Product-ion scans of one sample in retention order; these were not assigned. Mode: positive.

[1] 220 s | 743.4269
70.065 12
81.034 12
86.096 18
98.097 11
112.074 29
129.048 11
129.068 30
131.052 14
135.041 23
157.063 178
159.041 20
161.057 34
166.122 190
167.127 27
169.098 12
187.034 13
187.074 857
188.075 140
211.074 88
212.071 12
213.091 40
227.105 58
255.100 190
340.189 999
341.192 153
373.244 11
467.116 10

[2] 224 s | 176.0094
76.999 46
77.986 83
79.024 31
86.003 235
86.096 30
86.990 101
88.000 64
95.009 999
95.998 288
96.986 29
100.982 59
104.014 658
104.095 14
105.017 91
106.999 105
116.004 321
118.932 23
118.995 42
120.960 23
125.008 239
127.005 32
137.003 29
138.025 20
146.007 22
158.096 23

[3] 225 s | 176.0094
78.984 21
86.003 140
86.993 78
91.942 87
95.009 999
95.997 52
97.004 33
100.092 22
104.013 470
105.012 24
105.921 18
106.008 16
115.877 57
116.006 189
116.105 23
116.993 34
118.063 17
120.963 36
125.011 353
127.007 37
136.998 35
146.008 126
154.965 32
170.974 26

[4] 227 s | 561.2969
86.097 112
112.075 86
131.049 93
135.044 854
138.090 89
143.052 64
145.065 59
149.062 68
161.058 52
164.104 96
175.077 59
185.060 249
187.074 89
192.104 72
201.054 71
227.111 58
260.130 111
274.144 213
276.163 287
286.143 572
287.145 135
288.160 999
289.161 67
302.170 54
403.132 70
476.207 62
488.205 138
561.296 525

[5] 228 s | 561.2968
112.077 114
135.044 999
136.045 80
138.091 75
159.042 114
165.094 97
173.056 90
175.072 79
185.061 575
186.064 122
187.077 153
213.053 80
214.059 75
230.100 82
274.138 105
276.161 214
277.168 85
279.107 120
286.143 523
287.144 73
288.159 141
307.106 83
375.125 169
460.210 151
487.694 72
488.209 339
541.881 76
561.296 548

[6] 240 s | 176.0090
77.009 42
86.007 137
86.995 123
95.010 999
96.008 84
97.005 36
104.015 846
107.001 38
107.991 57
108.011 33
108.998 56
116.007 261
120.963 35
125.011 54
134.851 66
136.959 96
137.109 54
146.007 105

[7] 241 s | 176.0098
77.989 81
86.004 100
86.890 43
86.994 289
95.009 999
96.006 152
96.904 44
97.993 54
98.894 72
104.014 967
105.015 61
107.001 94
107.021 75
108.011 90
116.006 286
117.008 38
125.011 70
146.009 84
155.948 60
156.984 38

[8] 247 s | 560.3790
71.084 82
87.044 94
102.996 48
103.039 999
107.084 55
121.066 397
131.070 221
133.087 64
135.079 196
147.077 117
149.096 46
161.098 49
165.092 109
175.097 352
177.092 55
191.088 58
191.113 49
209.116 120
247.205 445
285.170 269
291.232 294
292.222 67
309.176 61
335.260 90
417.213 420
524.444 58
543.349 152
560.387 594

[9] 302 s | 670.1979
116.052 135
117.055 13
128.142 60
172.114 75
205.004 52
206.999 16
219.021 47
221.021 18
229.042 19
232.028 11
236.995 32
247.053 28
251.012 10
279.053 11
281.040 32
435.122 10
464.110 72
465.107 58
466.110 999
467.113 146
468.048 12
468.104 215
670.196 27

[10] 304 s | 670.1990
116.052 116
128.142 69
140.139 23
172.114 83
205.006 42
206.997 16
219.022 46
220.030 15
229.040 20
236.994 26
251.016 17
281.038 13
283.031 20
289.108 14
298.041 12
313.012 10
432.113 22
433.147 11
434.135 11
464.107 79
465.107 67
466.109 999
467.112 134
468.055 15
468.105 177

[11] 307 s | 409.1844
89.042 61
92.964 59
116.053 266
128.142 186
130.156 57
145.079 49
148.027 32
172.113 999
173.119 85
204.087 299
205.060 80
250.984 46
293.979 71
393.335 46

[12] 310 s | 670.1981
116.052 125
128.143 82
140.145 21
172.115 138
173.115 22
204.000 16
205.004 63
207.004 43
219.017 35
232.028 17
236.996 29
247.053 28
250.055 17
251.013 25
280.042 14
281.038 65
298.045 15
300.039 18
357.186 30
433.115 26
434.127 17
464.113 44
465.116 60
466.029 22
466.110 999
467.112 146
468.104 227
670.202 35

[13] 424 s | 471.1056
116.051 409
172.115 843
172.960 41
183.009 24
205.086 37
283.981 30
284.033 44
285.847 54
286.043 155
287.013 22
288.036 56
289.238 28
395.136 59
471.104 999

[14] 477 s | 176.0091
76.998 34
77.989 43
79.022 26
86.003 257
87.001 69
87.930 19
89.925 13
95.010 999
96.000 114
97.001 11
99.004 18
104.015 545
105.013 54
106.010 11
107.002 63
108.013 15
116.006 333
116.995 12
118.001 28
118.151 13
118.938 15
120.003 27
125.011 157
137.000 22
146.008 127
147.006 14
147.052 11

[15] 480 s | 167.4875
72.000 58
88.010 312
96.021 198
100.003 999
100.962 57
101.003 452
101.094 142
101.998 585
104.003 272
107.121 213
108.017 378
109.007 272
111.002 532
116.909 198
120.979 171
126.934 114
131.006 131
133.997 141
134.955 208
138.017 381
138.913 125
138.987 318
151.981 106
155.019 114
155.953 322
160.935 107

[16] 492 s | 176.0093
76.997 138
77.992 41
85.891 18
85.964 45
86.003 290
86.990 65
87.991 23
94.898 21
95.009 999
96.000 228
96.868 17
104.015 634
105.011 64
107.987 31
109.986 42
116.005 291
116.997 98
119.951 34
120.002 73
120.966 19
125.012 172
136.993 34
146.005 28
147.009 25
152.985 23
156.966 41

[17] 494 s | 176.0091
78.000 39
86.003 168
86.994 135
87.929 25
88.001 38
95.008 999
95.047 37
95.998 71
97.005 28
102.954 28
104.015 418
107.002 65
108.997 27
116.005 221
117.998 71
118.948 27
119.926 36
120.005 25
125.013 118
138.972 26
146.005 44

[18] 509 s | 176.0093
76.999 48
86.003 655
86.994 349
88.003 58
95.009 999
95.997 93
97.006 88
104.013 679
109.989 53
116.004 107
120.956 82
125.014 170
146.008 113

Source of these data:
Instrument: Maxis II HD Bruker q-TOF
Preparation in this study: Pooled pure compounds per plate column, analysed by LC-ESI-MS/MS on a Maxis II HD Bruker q-TOF in positive mode with one LC method.
Run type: standard
Dataset: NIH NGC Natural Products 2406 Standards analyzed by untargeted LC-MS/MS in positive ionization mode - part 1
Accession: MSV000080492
